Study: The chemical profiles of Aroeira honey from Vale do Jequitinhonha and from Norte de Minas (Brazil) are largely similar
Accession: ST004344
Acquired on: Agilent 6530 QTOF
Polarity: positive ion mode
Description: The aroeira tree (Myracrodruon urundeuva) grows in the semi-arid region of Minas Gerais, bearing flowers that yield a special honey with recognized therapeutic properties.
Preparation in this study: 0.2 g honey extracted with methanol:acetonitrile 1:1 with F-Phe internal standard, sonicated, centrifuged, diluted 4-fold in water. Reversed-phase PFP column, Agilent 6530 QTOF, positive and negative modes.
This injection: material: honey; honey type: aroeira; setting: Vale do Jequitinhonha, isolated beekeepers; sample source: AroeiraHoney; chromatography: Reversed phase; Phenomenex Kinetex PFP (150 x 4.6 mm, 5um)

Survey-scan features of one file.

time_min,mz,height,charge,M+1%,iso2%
11.08,109.069,1.3e3,-,-,-
11.08,274.176,1.1e3,-,-,-
11.08,487.214,1.1e3,-,-,-
11.08,213.043,9.9e2,-,-,-
11.09,247.087,2.9e3,-,-,-
11.09,201.123,1.5e3,-,-,-
11.09,348.122,1.4e3,-,-,-
11.09,308.088,1.2e3,-,-,-
11.09,293.125,1.0e3,-,-,-
11.10,365.111,4.3e3,-,-,-
11.10,228.065,2.1e3,-,-,-
11.10,186.150,1.4e3,-,-,-
11.10,263.122,1.1e3,-,-,-
11.10,387.096,3.0e3,-,-,-
11.10,263.127,1.3e3,-,-,-
11.10,265.026,1.1e3,-,-,-
11.10,120.906,1.1e3,-,-,-
11.11,231.107,1.2e3,-,-,-
11.11,309.132,1.1e3,-,-,-
11.11,207.098,1.0e3,-,-,-
11.11,409.085,1.0e3,-,-,-
11.11,327.143,1.0e3,-,-,-
11.11,245.134,9.7e2,-,-,-
11.12,351.132,1.5e3,-,-,-
11.12,109.026,1.2e3,-,-,-
11.12,170.996,1.1e3,-,-,-
11.12,391.129,1.1e3,-,-,-
11.13,201.081,2.1e3,-,-,-
11.13,249.109,1.0e3,-,-,-
11.14,285.129,2.3e3,-,-,-
11.14,287.146,1.8e3,-,-,-
11.14,420.201,1.6e3,-,-,-
11.14,244.943,1.5e3,-,-,-
11.14,217.050,1.5e3,-,-,-
11.14,116.930,1.2e3,-,-,-
11.14,111.091,1.1e3,-,-,-
11.15,333.154,2.7e3,-,-,-
11.15,344.148,2.5e3,1,33,-
11.15,120.044,1.8e3,-,-,-
11.15,159.084,1.3e3,-,-,-
11.15,305.100,1.2e3,-,-,-
11.15,111.084,9.9e2,-,-,-
11.15,148.039,1.8e3,-,-,-
11.15,162.055,1.7e3,-,-,-
11.15,217.108,9.9e2,-,-,-
11.16,348.164,1.2e3,-,-,-
11.16,517.224,1.0e3,-,-,-
11.16,209.113,1.0e3,-,-,-
11.17,657.366,3.0e3,1,33,-
11.17,169.123,1.3e3,-,-,-
11.17,158.059,1.2e3,-,-,-
11.17,444.244,1.1e3,-,-,-
11.18,362.217,3.2e3,-,-,-
11.18,151.111,3.1e3,-,-,-
11.18,340.179,3.0e3,2,34,-
11.18,121.063,2.8e3,-,-,-
11.18,123.117,2.1e3,-,-,-
11.18,267.115,1.7e3,-,-,-
11.18,321.128,1.4e3,-,-,-
11.18,127.072,1.2e3,-,-,-
11.18,313.173,1.2e3,-,-,-
11.18,153.090,1.2e3,-,-,-
11.18,415.128,1.2e3,-,-,-
11.18,366.149,1.1e3,-,-,-
11.18,347.200,1.1e3,-,-,-
11.18,421.201,1.1e3,-,-,-
11.18,137.094,1.0e3,-,-,-
11.18,160.075,1.0e3,-,-,-
11.19,221.080,1.2e3,-,-,-
11.19,331.108,1.2e3,-,-,-
11.19,371.128,1.1e3,-,-,-
11.19,135.082,1.0e3,-,-,-
11.20,248.091,2.4e3,-,-,-
11.20,305.063,2.1e3,-,-,-
11.20,445.175,1.9e3,-,-,-
11.20,331.176,1.5e3,-,-,-
11.21,459.162,2.3e3,1,40,-
11.21,215.126,1.2e3,-,-,-
11.21,139.073,1.1e3,-,-,-
11.21,269.132,9.9e2,-,-,-
11.21,257.116,9.7e2,-,-,-
11.21,387.161,3.8e3,1,31,-
11.21,165.090,2.4e3,-,-,-
11.21,149.058,1.7e3,-,-,-
11.21,120.081,1.3e3,-,-,-
11.21,229.140,1.3e3,-,-,-
11.21,303.116,1.2e3,-,-,-
11.22,160.990,4.0e3,-,-,-
11.22,483.176,3.4e3,1,42,-
11.22,251.089,2.6e3,-,-,-
11.22,182.191,1.9e3,-,-,-
11.22,135.080,1.3e3,-,-,-
11.22,477.825,1.2e3,-,-,-
11.23,241.944,2.3e3,-,-,-
11.23,350.104,1.4e3,-,-,-
11.23,111.087,1.0e3,-,-,-
11.24,279.156,1.5e3,-,-,-
11.24,125.095,1.1e3,-,-,-
11.25,229.144,1.2e3,-,-,-
11.25,216.977,1.0e3,-,-,-
11.25,241.113,9.8e2,-,-,-
11.26,299.140,4.3e3,1,19,-
11.26,371.166,2.2e3,-,-,-
11.26,231.146,1.0e3,-,-,-
11.26,135.044,2.6e3,-,-,-
11.26,200.000,1.1e3,-,-,-
11.26,255.086,1.0e3,-,-,-
11.27,118.065,2.5e3,-,-,-
11.27,243.119,1.5e3,-,-,-
11.27,308.090,1.3e3,-,-,-
11.27,109.065,1.2e3,-,-,-
11.27,217.104,1.2e3,-,-,-
11.28,118.916,2.2e3,-,-,-
11.28,129.101,1.9e3,-,-,-
11.29,161.060,2.9e3,-,-,-
11.29,149.055,2.9e3,-,-,-
11.29,121.028,2.7e3,-,-,-
11.29,315.155,2.6e3,-,-,-
11.29,245.079,1.9e3,-,-,-
11.29,239.124,1.8e3,-,-,-
11.29,317.115,1.6e3,-,-,-
11.29,253.104,1.4e3,-,-,-
11.29,109.073,1.4e3,-,-,-
11.30,349.099,3.8e3,-,-,-
11.30,109.101,3.3e3,-,-,-
11.30,297.241,2.7e3,-,-,-
11.30,144.044,2.4e3,-,-,-
11.30,179.069,1.8e3,-,-,-
11.30,133.065,1.4e3,-,-,-
11.30,261.042,1.2e3,-,-,-
11.31,128.950,2.5e3,-,-,-
11.31,139.109,1.1e3,-,-,-
11.31,299.112,1.0e3,-,-,-
11.32,449.790,1.5e3,-,-,-
11.32,273.100,1.2e3,-,-,-
11.32,195.096,1.1e3,-,-,-
11.32,240.942,2.8e3,-,-,-
11.32,299.106,1.5e3,-,-,-
11.32,137.963,1.1e3,-,-,-
11.33,267.119,3.3e3,-,-,-
11.33,211.132,1.5e3,-,-,-
11.33,167.034,1.4e3,-,-,-
11.33,136.074,1.4e3,-,-,-
11.33,446.170,1.3e3,-,-,-
11.33,165.053,1.2e3,-,-,-
11.33,254.077,1.0e3,-,-,-
11.33,167.105,9.9e2,-,-,-
11.34,153.129,2.2e3,-,-,-
11.34,239.089,1.4e3,-,-,-
11.34,105.034,1.3e3,-,-,-
11.34,162.111,1.2e3,-,-,-
11.35,109.070,1.7e3,-,-,-
11.35,227.127,1.6e3,-,-,-
11.35,423.154,1.2e3,-,-,-
11.36,271.153,1.8e3,-,-,-
11.36,126.966,1.2e3,-,-,-
11.36,417.149,1.2e3,-,-,-
11.36,127.072,1.0e3,-,-,-
11.36,151.077,1.0e3,-,-,-
11.37,335.145,1.1e3,-,-,-
11.37,259.091,9.8e2,-,-,-
11.37,362.192,3.6e3,-,-,-
11.37,141.090,1.7e3,-,-,-
11.37,139.111,1.1e3,-,-,-
11.37,221.115,9.7e2,-,-,-
11.38,387.164,3.2e3,-,-,-
11.38,370.173,1.7e3,-,-,-
11.38,701.393,1.6e3,-,-,-
11.38,394.298,1.5e3,-,-,-
11.38,377.176,1.2e3,-,-,-
11.38,261.132,1.2e3,-,-,-
11.38,313.176,1.2e3,-,-,-
11.38,271.205,1.1e3,-,-,-
11.38,349.183,9.7e2,-,-,-
11.39,315.156,3.0e3,-,-,-
11.39,363.114,1.7e3,-,-,-
11.39,243.062,1.4e3,-,-,-
11.39,159.082,1.3e3,-,-,-
11.39,379.281,1.3e3,-,-,-
11.39,239.086,1.1e3,-,-,-
11.39,111.091,1.0e3,-,-,-
11.39,271.110,1.0e3,-,-,-
11.40,387.158,3.8e3,1,41,21
11.40,102.126,2.3e3,-,-,-
11.40,427.100,2.0e3,-,-,-
11.40,151.110,1.6e3,-,-,-
11.40,352.098,1.5e3,-,-,-
11.40,247.086,1.4e3,-,-,-
11.40,287.147,1.3e3,-,-,-
11.40,467.187,1.2e3,-,-,-
11.40,209.117,1.0e3,-,-,-
11.41,108.056,4.1e3,-,-,-
11.41,220.026,3.7e3,-,-,-
11.41,597.308,3.0e3,1,30,-
11.41,559.116,2.8e3,1,54,-
11.41,483.169,2.7e3,-,-,-
11.41,249.075,2.1e3,-,-,-
11.41,262.975,1.8e3,-,-,-
11.41,369.098,1.8e3,-,-,-
11.41,209.004,1.7e3,-,-,-
